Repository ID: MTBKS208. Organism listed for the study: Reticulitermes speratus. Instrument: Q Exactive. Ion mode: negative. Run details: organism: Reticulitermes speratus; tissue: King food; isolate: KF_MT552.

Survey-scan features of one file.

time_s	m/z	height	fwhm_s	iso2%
2038	371.1714	9.6e3	45	-
2040	824.4864	3.4e4	10	-
2040	854.5061	2.2e4	12	-
2042	838.4934	3.3e4	10	-
2042	825.4938	3.2e4	10	-
2042	417.2128	1.3e4	91	-
2042	387.1667	1.3e4	31	-
2042	350.8585	1.1e4	41	-
2042	347.1351	1.0e4	42	-
2042	236.0960	1.0e4	19	-
2042	459.2248	1.0e4	17	-
2042	285.1708	9.8e3	30	-
2042	276.9071	9.3e3	100	-
2042	387.1150	8.9e3	35	-
2044	580.4960	4.5e4	13	-
2044	778.5614	1.1e4	10	-
2044	315.1355	9.3e3	105	-
2046	249.1495	1.5e4	35	-
2046	317.8305	9.3e3	62	-
2048	265.8510	1.3e4	40	-
2050	1221.7831	4.1e4	9	-
2050	1176.7796	1.8e4	8	-
2050	371.1480	1.4e4	50	-
2051	420.8416	1.2e4	26	-
2054	669.5356	3.6e4	12	-
2055	379.9364	1.1e4	49	-
2055	257.9543	1.0e4	34	-
2055	334.9563	1.0e4	32	-
2055	245.0665	1.0e4	12	-
2057	854.5936	2.5e4	15	-
2057	770.5806	1.4e4	19	-
2057	794.5488	1.3e4	12	-
2063	258.9521	9.0e3	28	-
2065	257.8192	1.7e4	24	-
2065	255.8221	1.5e4	63	-
2067	539.7881	1.5e4	28	-
2067	582.5116	1.3e4	7	-
2067	465.7868	1.0e4	17	-
2067	416.8469	9.3e3	34	-
2070	379.1566	1.3e4	32	-
2070	292.9584	1.1e4	28	-
2070	393.1725	9.3e3	34	-
2072	591.5733	1.8e4	15	-
2072	671.5507	1.5e4	10	-
2072	315.8336	1.4e4	13	-
2074	775.5985	3.4e4	14	-
2076	411.3848	2.5e4	12	-
2076	328.9844	1.2e4	61	-
2078	856.5395	3.0e4	13	-
2078	690.5086	2.9e4	10	-
2078	888.5387	2.8e4	15	-
2078	744.5519	1.3e4	17	-
2078	373.1872	1.1e4	25	-
2078	411.0076	9.4e3	36	-
2078	451.2921	9.2e3	47	-
2080	848.6026	2.0e4	11	-
2080	251.1481	1.7e4	32	-
2080	401.1821	1.1e4	17	-
2082	995.5053	1.1e4	15	-
2084	918.5580	1.8e4	17	-
2084	361.9710	9.1e3	29	-
2086	934.5362	1.2e4	9	-
2088	523.3320	1.3e4	30	-
2088	347.1348	9.8e3	49	-
2089	766.5407	3.9e4	12	-
2089	496.1582	1.3e4	10	-
2089	371.9010	9.7e3	8	-
2089	315.8337	9.3e3	10	-
2089	333.1557	9.0e3	47	-
2091	257.8192	1.1e4	8	-
2091	325.8622	9.9e3	8	-
2095	373.1507	1.5e4	15	-
2095	249.9711	1.4e4	25	-
2095	431.1926	1.3e4	55	-
2095	227.1285	1.1e4	22	-
2095	445.2086	9.8e3	26	-
2095	359.1350	9.3e3	79	-
2095	245.0663	9.0e3	35	-
2095	447.2237	8.9e3	21	-
2095	371.1355	8.9e3	41	-
2097	914.5549	3.5e4	14	-
2097	690.5086	2.3e4	10	-
2097	480.9908	2.0e4	70	-
2097	789.5493	1.5e4	14	-
2097	883.5592	1.4e4	12	-
2101	315.1088	1.1e4	239	-
2103	899.5844	3.9e4	18	-
2103	882.5554	3.2e4	14	-
2103	915.5624	2.6e4	14	-
2103	788.5462	2.3e4	30	-
2103	823.5658	2.2e4	12	-
2103	874.6192	1.8e4	16	-
2103	945.5758	1.5e4	12	-
2103	1021.5213	1.4e4	14	-
2105	754.5409	1.3e4	12	-
2105	415.1977	9.1e3	26	-
2105	633.5477	8.9e3	8	-
2107	724.5305	3.1e4	10	-
2107	750.5456	2.3e4	8	-
2107	792.5784	1.4e4	12	-
2107	389.1821	1.3e4	26	-
2107	360.8811	1.0e4	37	-
2107	349.9446	8.8e3	26	-
2111	730.5407	2.8e4	10	-
2111	854.5940	1.7e4	10	-
2113	800.4862	3.5e4	10	-
2113	830.5080	3.2e4	10	-
2113	814.4938	2.9e4	12	-
2113	801.4999	2.5e4	12	-
2113	323.9002	2.5e4	34	-
2113	277.0115	1.1e4	47	-
2113	267.8480	9.7e3	22	-
2113	315.1352	9.7e3	22	-
2115	371.1478	1.3e4	111	-
2117	348.8597	5.1e4	8	-
2117	390.8709	4.2e4	10	-
2117	366.9058	3.6e4	10	-
2117	335.8912	2.5e4	24	-
2117	846.4820	2.4e4	10	-
2117	306.8593	1.5e4	14	-
2117	409.9565	1.4e4	41	-
2117	416.8470	1.4e4	14	-
2117	356.8310	1.3e4	14	-
2117	772.5962	1.3e4	18	-
2117	420.8414	1.2e4	22	-
2117	311.8523	1.2e4	18	-
2117	373.1869	1.2e4	24	-
2117	256.8930	1.1e4	24	-
2117	319.8887	1.1e4	26	-
2117	317.8302	1.0e4	18	-
2117	259.1552	1.0e4	53	-
2117	835.5835	1.0e4	8	-
2117	231.8710	1.0e4	8	-
2117	317.9172	9.6e3	24	-
2117	221.8419	9.5e3	18	-
2117	343.8936	8.9e3	20	-
2119	304.9142	9.7e3	24	-
2119	279.8566	9.2e3	22	-
2121	233.9464	1.2e4	26	-
2121	447.2241	9.6e3	14	-
2121	477.2346	9.0e3	27	-
2125	376.8918	9.2e3	8	-
2125	353.8959	9.2e3	26	-
2127	296.9979	3.1e4	295	-
2127	756.5568	3.1e4	8	-
2131	826.5022	4.7e4	12	-
2131	278.9873	1.6e4	21	-
2131	933.4669	1.5e4	12	-
2131	311.2232	1.2e4	70	-
2131	239.0595	1.1e4	33	-
2131	431.9974	1.0e4	130	-
2133	840.5081	3.2e4	15	-
2133	856.5218	2.9e4	14	-
2133	890.4706	1.7e4	12	-
2133	887.4631	1.2e4	10	-
2133	260.9966	1.2e4	19	-
2133	301.0929	1.2e4	26	-
2133	255.1236	1.2e4	57	-
2133	233.1480	9.2e3	90	-
2133	253.9549	9.0e3	54	-
2137	800.4990	2.1e4	15	-
2137	417.1774	9.5e3	160	-
2137	445.2087	9.1e3	27	-
2139	581.5274	3.4e4	8	-
2139	704.5249	2.6e4	8	-
2139	828.5172	1.4e4	12	-
2140	596.5272	2.6e4	12	-
2140	518.2373	9.5e3	17	-
2147	685.5662	1.4e4	14	-
2149	255.0873	1.2e4	57	-
2151	805.5362	3.5e4	11	-
2151	229.1441	2.1e4	7	-
2151	389.1823	1.3e4	122	-
2151	463.2194	1.0e4	79	-
2151	387.8755	9.0e3	27	-
2152	826.5022	1.6e4	7	-
2152	361.1510	9.8e3	81	-
2154	289.1294	1.4e4	57	-
2156	768.5565	3.0e4	14	-
2156	477.2350	9.7e3	85	-
2160	316.9093	9.5e3	27	-
2162	844.6098	1.8e4	15	-
2162	242.9434	1.8e4	76	-
2162	434.1655	1.5e4	47	-
2162	348.9846	1.3e4	54	-
2162	304.9145	1.1e4	85	-
2162	351.9421	9.4e3	101	-
2168	288.9366	2.7e4	164	-
2170	608.5276	2.4e4	23	-
2170	306.9094	1.2e4	110	-
2172	387.1150	1.1e4	52	-
2172	331.1766	9.0e3	50	-
2175	322.8869	9.7e3	89	-
2175	353.8839	9.1e3	93	-
2177	333.1559	1.2e4	87	-
2179	401.1824	1.0e4	15	-
2179	292.9584	9.2e3	46	-
2181	437.9905	1.0e4	89	-
2181	480.1715	9.5e3	44	-
2181	253.9187	9.3e3	58	-
2183	371.9012	1.4e4	65	-
2183	497.1646	9.8e3	50	-
2185	832.6095	2.9e4	10	-
2185	700.5306	2.0e4	15	-
2185	840.6157	1.2e4	8	-
2185	347.1352	1.1e4	37	-
2185	379.9363	1.0e4	56	-
2187	756.5566	4.9e4	10	-
2187	306.9378	3.3e4	575	-
2187	283.1188	1.2e4	25	-
2187	391.1980	1.1e4	265	-
2187	359.1353	1.1e4	39	-
2187	431.2289	9.2e3	83	-
2187	327.8775	8.9e3	67	-
2189	806.5935	2.5e4	9	-
2189	702.5465	1.5e4	12	-
2189	343.8938	1.1e4	79	-
2191	635.5635	1.4e4	7	-
2191	425.9906	1.0e4	70	-
2194	260.9163	1.3e4	70	-
2196	360.8817	9.5e3	71	-
2198	726.5465	4.3e4	10	-
2198	816.6152	2.9e4	12	-
2198	768.5572	2.0e4	10	-
2198	420.8416	1.7e4	21	-
2198	271.0823	9.8e3	52	-
2198	357.1923	9.3e3	57	-
2198	315.0501	9.3e3	38	-
2198	518.2373	9.0e3	35	-
2200	507.7985	4.8e4	15	-
2200	366.9061	3.6e4	8	-
2200	750.5459	3.2e4	10	-
2200	309.8566	3.0e4	13	-
2200	350.8586	2.2e4	11	-
2200	356.8310	1.9e4	57	-
2200	233.9465	1.6e4	108	-
2200	249.9712	1.4e4	15	-
2200	353.8962	1.3e4	45	-
2200	267.8481	1.2e4	83	-
2200	334.9562	1.2e4	126	-
2200	376.8913	1.2e4	46	-
2200	315.1814	1.1e4	108	-
2200	341.1966	1.0e4	37	-
2200	411.9536	9.7e3	37	-
2200	281.8538	9.5e3	15	-
2200	429.2131	9.3e3	25	-
2204	610.5427	2.7e4	11	-
2206	849.5991	3.6e4	11	-
2206	822.5810	2.9e4	9	40
2206	728.5601	2.8e4	11	-
2206	900.5963	2.4e4	11	-
2206	884.5723	1.3e4	8	-
2206	475.2196	1.0e4	15	-
2206	386.9932	9.8e3	65	-
2206	481.4272	9.5e3	11	-
2206	268.0072	9.3e3	90	-
2208	232.9247	9.1e3	39	-
2214	687.5435	2.8e4	14	-
2214	342.0520	1.3e4	90	-
2216	465.7871	3.3e4	8	-
2216	254.9758	9.5e3	77	-
2216	257.9543	9.3e3	56	-
2216	459.2242	9.1e3	31	-
2218	416.8470	1.1e4	37	-
2224	317.9265	9.8e3	142	-
2224	387.1152	9.1e3	106	-
2225	262.9117	1.1e4	77	-
2225	243.1236	9.1e3	101	-
2227	357.1560	9.7e3	200	-
2231	610.5432	5.4e4	10	-
2235	842.5241	1.6e4	10	-
2235	243.0873	1.3e4	68	-
2235	285.2073	9.2e3	44	-
2237	812.5448	4.8e4	14	-
2237	807.5523	3.4e4	14	-
2237	828.5188	2.2e4	10	-
2237	287.1502	1.1e4	19	-
2239	301.0930	9.9e3	49	-
2241	770.5722	2.7e4	10	-
2243	497.1659	8.8e3	33	-
2245	371.1716	1.0e4	101	-
2245	302.8989	9.7e3	23	-
2245	477.2350	9.5e3	17	-
2245	435.1878	9.0e3	37	-
2245	254.9758	8.9e3	25	-
2247	359.1352	9.1e3	79	-
2247	291.8651	9.0e3	111	-
2249	387.8756	9.5e3	150	-
2253	253.9187	1.0e4	11	-
2253	239.0595	9.9e3	37	-
2255	226.9657	2.1e4	145	-
2255	415.1982	9.7e3	41	-
2257	521.2150	1.5e4	13	-
2258	361.1510	1.1e4	32	-
2258	518.2371	9.8e3	17	-
2260	313.1296	1.1e4	64	-
2260	539.7880	8.9e3	32	-
2262	353.8839	9.7e3	36	-
2264	333.1195	9.9e3	253	-
2266	277.8769	9.9e3	140	-
2266	401.1822	9.7e3	13	-
2266	351.9424	9.2e3	28	-
2266	269.1032	9.1e3	110	-
2268	770.5722	3.5e4	11	-
2268	758.5725	3.2e4	13	-
2268	609.5585	1.9e4	10	-
2268	624.5593	9.8e3	19	-
2268	387.1670	9.6e3	28	-
2270	229.0714	9.1e3	28	-
2271	285.0980	1.0e4	47	-
2271	411.9538	8.9e3	71	-
2277	259.0824	1.1e4	30	-
2281	360.8816	9.4e3	45	-
2282	294.9538	9.0e3	115	-
2286	385.1509	8.8e3	50	-
2289	317.9173	1.4e4	94	-
2291	758.5726	5.0e4	7	-
2291	636.5589	3.5e4	7	-
2291	407.1895	1.3e4	109	-
2291	447.2245	1.1e4	123	-
2291	327.1452	9.2e3	148	-
2292	299.1498	1.5e4	9	-
2292	373.1872	1.0e4	16	-
2292	299.1866	9.8e3	65	-
2294	317.1606	1.3e4	39	-
2294	387.2033	1.0e4	61	-
2296	272.9590	1.8e4	85	-
2296	487.9733	1.1e4	21	-
2305	350.8587	1.2e4	71	-
2305	351.9421	1.2e4	28	-
2305	387.1667	9.0e3	38	-
2305	435.1877	8.9e3	30	-
2307	313.1298	1.2e4	9	-
2307	262.9117	9.6e3	85	-
2309	730.5778	4.3e4	9	-
2309	401.1823	9.5e3	70	-
2312	271.2280	9.8e3	17	-
2324	715.5748	3.2e4	11	-
2326	265.8511	1.6e4	131	-
2331	698.9136	1.0e4	10	-
2331	315.1088	1.0e4	223	-
2335	471.1362	1.1e4	26	-
2335	437.9905	1.0e4	204	-
2337	316.9094	1.1e4	107	-
2337	462.0327	9.9e3	28	-
2339	463.2197	9.2e3	13	-
2341	333.1196	9.3e3	80	-
2347	301.1295	1.2e4	74	-
2348	477.2349	1.0e4	19	-
2351	431.9974	1.1e4	153	-
2356	359.1717	1.2e4	123	-
2356	420.9869	9.1e3	57	-
2358	307.8975	1.2e4	47	-
2360	529.8028	5.6e4	6	-
2360	504.7623	5.5e4	12	-
2360	467.7859	5.2e4	8	-
2360	390.8709	4.8e4	16	-
2360	515.7879	4.5e4	6	-
2360	504.7805	4.2e4	12	-
2360	551.8451	3.9e4	12	-
2360	517.7751	3.5e4	12	-
2360	568.7734	3.1e4	12	-
2360	366.9059	3.1e4	17	-
2360	533.7752	2.9e4	10	-
2360	463.7921	2.9e4	6	-
2360	514.8371	2.9e4	8	-
2360	309.8568	2.6e4	14	-
2360	225.9598	2.3e4	276	-
2360	543.7643	2.2e4	12	-
2360	416.8471	1.7e4	40	-
2360	431.1928	1.6e4	14	-
2360	350.8584	1.6e4	14	-
2360	373.1510	1.5e4	19	-
2360	543.7827	1.3e4	8	-
2360	231.8708	1.3e4	17	-
2360	379.8657	1.2e4	31	-
2360	371.1713	1.2e4	22	-
2360	403.1614	1.1e4	30	-
2360	291.8653	9.5e3	76	-
2360	331.1766	9.4e3	120	-
2360	269.1760	8.8e3	49	-
2363	236.9295	2.1e4	77	-
2363	223.0279	1.1e4	24	-
2365	299.9189	3.9e4	463	-
2365	325.8624	1.6e4	250	-
2365	241.8825	1.5e4	19	-
2365	367.9083	1.4e4	132	-
2365	306.8591	1.2e4	22	-
2365	227.8940	1.1e4	16	-
2370	353.8839	9.3e3	32	-
2373	315.1814	1.1e4	68	-
2378	348.9847	1.1e4	125	-
2378	477.2349	9.5e3	32	-
2378	311.2232	9.4e3	46	-
2381	480.1716	1.0e4	52	-
2388	361.1510	9.8e3	174	-
2393	228.9598	1.4e4	8	-
2393	315.1089	9.6e3	38	-
2393	445.2087	9.1e3	31	-
2396	447.2244	8.9e3	38	-
